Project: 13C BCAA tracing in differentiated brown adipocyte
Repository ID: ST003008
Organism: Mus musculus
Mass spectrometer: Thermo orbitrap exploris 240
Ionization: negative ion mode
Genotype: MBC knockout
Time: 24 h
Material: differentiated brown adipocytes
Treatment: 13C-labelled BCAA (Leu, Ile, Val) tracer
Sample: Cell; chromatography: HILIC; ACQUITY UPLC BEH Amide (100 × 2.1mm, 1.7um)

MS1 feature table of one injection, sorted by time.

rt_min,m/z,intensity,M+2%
3.36,354.9855,1.7e5,-
3.36,427.6535,8.4e4,-
3.36,291.0756,8.2e4,-
3.36,296.1270,7.9e4,-
3.36,846.0189,7.8e4,-
3.36,343.4982,7.0e4,-
3.38,225.0981,7.3e5,-
3.38,356.9825,2.2e5,-
3.38,229.1346,2.1e5,-
3.38,330.4816,2.1e5,-
3.38,301.9828,2.1e5,-
3.38,695.9987,1.6e5,-
3.38,250.9765,1.4e5,-
3.38,515.9927,1.2e5,65
3.38,166.0179,1.1e5,-
3.38,846.6853,8.2e4,-
3.38,551.1821,7.9e4,-
3.38,834.6789,7.5e4,-
3.38,640.9978,7.5e4,-
3.38,487.3057,7.1e4,-
3.38,641.6640,6.9e4,-
3.38,286.9121,6.8e4,-
3.38,766.0029,6.5e4,-
3.39,193.9792,1.0e6,-
3.39,197.9733,6.8e5,-
3.39,836.6755,2.0e5,87
3.39,839.3385,1.6e5,-
3.39,303.9800,1.6e5,-
3.39,246.9823,1.4e5,-
3.39,199.9703,1.4e5,-
3.39,500.3220,1.3e5,-
3.39,409.9858,1.2e5,-
3.39,299.9858,1.1e5,-
3.39,697.3307,1.1e5,-
3.39,461.9905,9.4e4,-
3.39,347.0813,9.0e4,-
3.39,357.9810,8.8e4,-
3.39,692.6705,8.2e4,-
3.39,490.4894,7.7e4,-
3.39,659.3321,7.6e4,-
3.39,428.3192,7.1e4,-
3.39,659.9976,6.8e4,-
3.39,803.3365,6.7e4,-
3.41,87.9726,9.1e5,-
3.41,89.9697,6.4e5,-
3.41,144.9700,5.3e5,-
3.41,123.9494,3.5e5,-
3.41,328.4846,2.6e5,-
3.41,248.9794,2.4e5,-
3.41,355.9840,1.5e5,-
3.41,331.4801,1.4e5,-
3.41,327.4859,1.4e5,-
3.41,333.0914,1.4e5,-
3.41,464.9864,1.2e5,49
3.41,496.9936,1.1e5,-
3.41,500.9878,1.0e5,-
3.41,783.6723,8.8e4,-
3.41,358.9796,7.3e4,-
3.42,132.8679,7.7e5,-
3.42,134.8650,3.9e5,-
3.42,208.9346,3.0e5,-
3.42,329.4830,2.5e5,-
3.42,106.9228,2.0e5,-
3.42,695.3331,1.7e5,-
3.42,840.0039,1.7e5,-
3.42,134.8662,1.6e5,-
3.42,696.6643,1.3e5,-
3.42,127.9435,1.2e5,-
3.42,693.3363,1.2e5,-
3.42,210.9317,1.1e5,-
3.42,460.9923,1.0e5,-
3.42,110.9169,7.5e4,-
3.42,265.1102,7.5e4,-
3.43,190.0371,6.4e5,-
3.43,281.0547,3.8e5,34
3.43,125.9464,3.5e5,-
3.43,200.0980,2.9e5,-
3.43,74.9402,2.5e5,-
3.43,108.9198,2.2e5,-
3.43,202.0942,1.9e5,-
3.43,499.6563,1.6e5,-
3.43,198.0176,1.4e5,-
3.43,123.9021,1.1e5,-
3.45,462.9893,1.8e5,-
3.45,251.0403,1.0e5,-
3.45,269.0508,9.8e4,-
3.45,407.9889,7.9e4,-
3.45,623.9958,6.7e4,-
3.46,498.3251,1.7e5,-
3.46,694.6677,1.7e5,-
3.47,838.0070,2.8e5,-
3.47,694.0020,1.6e5,-
3.47,91.9667,9.9e4,-
3.49,497.6594,1.3e5,-
3.49,840.6695,6.9e4,-
3.50,288.0858,1.1e6,33
3.50,837.3411,1.6e5,-
3.50,195.0300,8.6e4,-
3.50,273.0749,8.5e4,-
3.50,221.0840,7.2e4,-
3.50,802.0060,6.5e4,-
3.52,225.0244,3.3e5,-
3.52,181.0718,3.0e5,-
3.52,498.9907,1.9e5,-
3.52,121.0507,1.3e5,-
3.52,224.0280,8.8e4,-
3.53,236.0929,9.2e5,-
3.53,783.0069,1.0e5,-
3.54,302.0664,7.8e5,30
3.54,839.0058,1.3e5,-
3.57,837.0087,2.2e5,-
3.57,836.0099,2.1e5,-
3.57,309.1083,1.7e5,-
3.57,229.1346,1.6e5,-
3.57,785.0034,1.2e5,-
3.57,177.9985,8.3e4,-
3.58,188.9516,1.1e6,70
3.58,838.5064,1.0e5,-
3.58,836.5094,9.3e4,-
3.60,176.0387,9.6e5,-
3.60,120.0569,3.5e5,-
3.60,170.9855,2.2e5,-
3.61,187.0420,4.7e5,-
3.61,179.0488,1.7e5,-
3.61,192.9457,1.2e5,-
3.61,144.9618,8.2e4,-
3.63,198.9545,1.8e5,-
3.63,252.9417,1.5e5,-
3.63,136.8633,1.0e5,-
3.63,102.0197,8.5e4,-
3.63,145.0507,7.7e4,-
3.64,122.0723,1.0e6,-
3.64,208.1286,8.5e5,-
3.64,135.0759,6.0e5,-
3.64,128.0354,4.6e5,-
3.64,75.0088,3.4e5,-
3.64,117.0194,3.0e5,-
3.64,116.0354,2.4e5,-
3.64,165.0193,1.8e5,-
3.64,202.1081,1.5e5,-
3.64,205.0289,1.5e5,-
3.64,330.9191,1.4e5,-
3.64,88.0040,1.4e5,-
3.64,174.9642,1.2e5,-
3.64,212.9792,1.2e5,-
3.64,131.0350,8.4e4,-
3.64,244.1054,6.9e4,-
3.64,218.1035,6.7e4,-
3.64,126.0309,6.5e4,-
3.65,162.9824,6.1e5,-
3.65,118.9926,1.7e5,-
3.65,164.0717,7.1e4,-
3.65,137.0357,6.8e4,-
3.67,155.9112,8.1e5,-
3.67,134.8947,8.0e5,-
3.67,157.9082,7.9e5,19
3.67,192.0667,7.1e5,-
3.67,215.0143,6.6e5,-
3.67,358.1270,5.1e5,-
3.67,156.9123,4.8e5,-
3.67,303.0855,4.0e5,-
3.67,169.8337,3.5e5,-
3.67,251.0806,3.3e5,-
3.67,158.0492,3.0e5,-
3.67,332.0593,3.0e5,-
3.67,136.8917,3.0e5,-
3.67,323.0403,2.9e5,39
3.67,170.0239,2.9e5,-
3.67,146.8668,2.7e5,-
3.67,108.9020,2.7e5,-
3.67,290.0632,2.5e5,-
3.67,365.0147,2.2e5,-
3.67,144.8698,2.0e5,-
3.67,267.0909,1.9e5,-
3.67,360.1241,1.9e5,-
3.67,128.9992,1.7e5,-
3.67,168.9894,1.6e5,-
3.67,96.9221,1.5e5,-
3.67,287.0635,1.4e5,-
3.67,110.8991,1.4e5,-
3.67,130.9963,1.4e5,-
3.67,214.0207,1.3e5,-
3.67,160.9355,1.3e5,-
3.67,272.0545,1.2e5,-
3.67,287.0906,1.1e5,-
3.67,245.0799,1.1e5,-
3.67,158.9092,1.1e5,-
3.67,334.0563,1.1e5,-
3.67,305.0825,1.1e5,-
3.67,135.8949,9.0e4,-
3.67,367.0116,8.9e4,-
3.67,323.0226,8.7e4,-
3.67,253.0776,8.7e4,-
3.67,172.0210,8.1e4,-
3.67,462.2992,8.0e4,-
3.67,160.9076,7.8e4,-
3.67,227.0673,7.5e4,-
3.67,223.0218,7.5e4,-
3.68,134.0473,7.6e5,-
3.68,211.9467,7.2e5,-
3.68,190.0371,7.2e5,-
3.68,210.9499,6.9e5,-
3.68,129.0558,5.9e5,-
3.68,255.2331,4.9e5,-
3.68,202.0732,3.3e5,-
3.68,159.0299,3.3e5,-
3.68,283.2644,2.4e5,-
3.68,137.9867,2.1e5,-
3.68,258.0555,1.3e5,-
3.68,171.8318,1.3e5,-
3.68,171.8887,1.2e5,-
3.68,194.0571,8.5e4,-
3.68,173.8857,8.1e4,-
3.68,236.9801,8.0e4,-
3.68,281.2488,6.5e4,-
3.69,119.9471,6.5e5,-
3.69,436.2833,5.7e5,-
3.69,111.0201,5.4e5,6
3.69,245.1524,4.4e5,-
3.69,204.0756,4.3e5,-
3.69,202.0852,3.2e5,-
3.69,240.0362,3.0e5,-
3.69,385.1462,2.6e5,-
3.69,240.1357,1.5e5,-
3.69,180.0310,1.4e5,-
3.69,177.0404,1.1e5,-
3.69,202.0869,1.1e5,-
3.69,202.0888,1.1e5,-
3.69,198.9077,9.4e4,-
3.69,162.9399,9.0e4,-
3.69,177.9056,8.9e4,-
3.69,300.1204,8.8e4,-
3.69,222.9644,8.7e4,-
3.69,160.0433,8.2e4,-
3.69,221.1045,7.6e4,-
3.69,392.0337,7.6e4,-
3.69,199.0591,7.6e4,-
3.69,299.0734,7.4e4,-
3.71,202.0845,2.9e5,-
3.71,253.0327,1.4e5,-
3.71,382.1717,1.4e5,-
3.71,203.0874,1.1e5,-
3.71,84.0091,1.0e5,-
3.71,521.2613,6.9e4,-
3.72,350.0587,1.3e5,-
3.72,340.0269,1.2e5,-
3.72,199.0380,8.7e4,-
3.72,204.9245,8.1e4,-
3.74,106.0411,1.3e5,-
3.74,275.1251,8.0e4,-
3.74,171.8319,6.6e4,-
3.75,182.9887,1.0e5,-
3.76,155.0018,5.9e5,-
3.76,157.0367,2.9e5,-
3.76,228.0434,2.8e5,32
3.76,250.0254,2.4e5,-
3.76,255.0624,2.4e5,-
3.76,220.0650,2.2e5,-
3.76,74.0248,2.2e5,-
3.76,277.0444,2.0e5,-
3.76,129.0307,7.9e4,-
3.78,223.0824,2.0e5,-
3.78,109.0408,1.0e5,-
3.78,557.3215,7.7e4,-
3.78,356.1031,7.6e4,-
3.79,554.3472,2.6e5,-
3.79,266.0283,1.5e5,-
3.79,239.0094,1.2e5,-
3.79,163.0513,9.7e4,-
3.79,277.1399,7.2e4,-
3.80,103.0401,5.6e5,-
3.80,106.0502,3.7e5,-
3.80,105.0468,2.1e5,-
3.80,107.0535,1.1e5,-
3.82,552.3312,1.6e5,-
3.82,261.1097,8.6e4,-
3.82,201.0671,6.6e4,-
3.83,164.0579,1.1e5,-
3.83,178.0508,1.1e5,-
3.83,305.0967,8.9e4,-
3.85,132.0295,3.4e5,-
3.85,462.2991,3.0e5,-
3.85,274.0701,2.5e5,33
3.85,346.0460,1.1e5,-
3.86,178.0510,3.3e5,-
3.86,301.0891,2.6e5,-
3.86,238.0933,7.0e4,-
3.87,129.0194,1.5e5,-
3.87,521.2613,1.3e5,-
3.87,474.0760,1.1e5,-
3.87,124.9841,8.7e4,-
3.87,499.2792,7.6e4,-
3.89,582.3785,1.8e5,-
3.89,284.0625,8.1e4,-
3.89,283.0508,7.3e4,-
3.89,185.0567,6.6e4,-
3.90,193.1097,6.7e5,-
3.90,139.9846,2.2e5,-
3.90,580.3625,1.9e5,-
3.90,450.2627,1.9e5,-
3.90,224.9622,1.6e5,-
3.90,117.0103,1.1e5,-
3.90,352.1299,8.2e4,-
3.90,178.1181,7.8e4,-
3.90,188.0928,7.5e4,-
3.90,434.2674,6.9e4,-
3.92,422.2676,1.5e5,-
3.93,255.0472,8.5e4,-
3.93,166.0146,7.4e4,-
3.94,176.0387,6.2e5,-
3.94,557.3214,2.5e5,-
3.94,530.3024,2.0e5,-
3.94,412.1571,1.1e5,-
3.96,500.2785,1.4e5,-
3.96,103.0311,1.1e5,-
3.97,552.3311,6.3e5,-
3.97,100.0315,4.6e5,-
3.97,540.3312,1.7e5,-
3.97,480.3099,1.6e5,-
3.97,342.1303,1.5e5,-
3.97,102.0278,1.4e5,-
3.97,555.3055,1.1e5,-
3.97,543.3413,1.0e5,-
3.97,528.2867,8.2e4,-
3.97,544.3447,7.8e4,-
3.97,545.3479,6.7e4,-
3.99,190.0544,4.1e5,5
3.99,478.2941,3.9e5,-
4.00,117.0558,2.7e5,-
4.00,466.2941,1.2e5,-
4.00,120.0658,1.2e5,-
4.00,121.0692,8.6e4,-
4.01,103.0311,1.1e5,-
4.01,76.0395,9.7e4,-
4.01,177.9993,9.6e4,-
4.01,464.2784,7.7e4,-
4.03,452.2783,5.9e5,19
4.03,180.0336,9.4e4,-
4.04,133.0507,6.6e5,3
4.04,485.0921,3.1e5,24
4.04,319.0276,7.3e4,-
4.04,191.0497,7.0e4,-
4.06,450.2627,7.7e5,14
4.06,182.9301,3.1e5,-
4.06,224.0678,2.7e5,12
4.06,170.0239,1.7e5,36
4.06,94.9251,1.6e5,-
4.06,167.8367,1.4e5,-
4.06,184.9273,1.4e5,-
4.06,215.0329,1.2e5,-
4.06,155.9112,7.7e4,-
4.08,438.2990,1.1e5,-
4.10,223.0824,1.3e5,-
4.11,325.0892,5.5e5,5
4.11,225.9267,1.3e5,-
4.11,164.0920,1.2e5,-
4.13,298.0701,1.7e5,-
4.13,181.0004,1.3e5,-
4.13,448.3069,7.5e4,-
4.14,197.0430,5.9e5,-
4.15,151.0262,2.3e5,-
4.15,252.0879,7.8e4,-
4.17,110.9758,1.1e6,-
4.17,226.0834,2.4e5,-
4.17,286.1047,1.1e5,-
4.17,258.0555,9.8e4,-
4.17,262.0602,6.6e4,-
4.18,80.9652,9.3e5,-
4.18,195.9534,3.0e5,-
4.18,244.9408,2.9e5,-
4.18,165.9428,2.6e5,-
4.18,190.8594,1.1e5,-
4.18,321.0513,9.9e4,-
4.18,168.9344,9.1e4,-
4.18,144.0303,7.9e4,-
4.18,170.8332,7.0e4,-
4.18,246.0304,6.7e4,-
4.20,286.0505,9.5e4,-
4.22,210.0174,8.2e4,-
4.24,156.9909,1.8e5,-
4.27,488.0918,1.1e5,28
4.27,206.9745,7.2e4,-
4.28,112.9878,1.8e5,-
4.28,261.0748,1.1e5,-
4.28,176.9811,9.6e4,-
4.28,288.0939,6.8e4,-
4.29,122.0726,6.1e5,-
4.29,267.0736,2.3e5,-
4.29,117.0558,1.1e5,-
4.29,285.1193,1.1e5,-
4.29,225.0980,7.3e4,-
4.32,217.0031,7.4e5,-
4.34,201.0257,7.7e5,-
4.34,132.0295,3.1e5,-
4.34,116.9725,8.2e4,-
4.34,174.9925,8.2e4,-
4.34,204.0000,8.1e4,-
4.34,236.9923,7.6e4,19
4.34,163.0612,7.4e4,-
4.35,172.9579,1.5e5,-
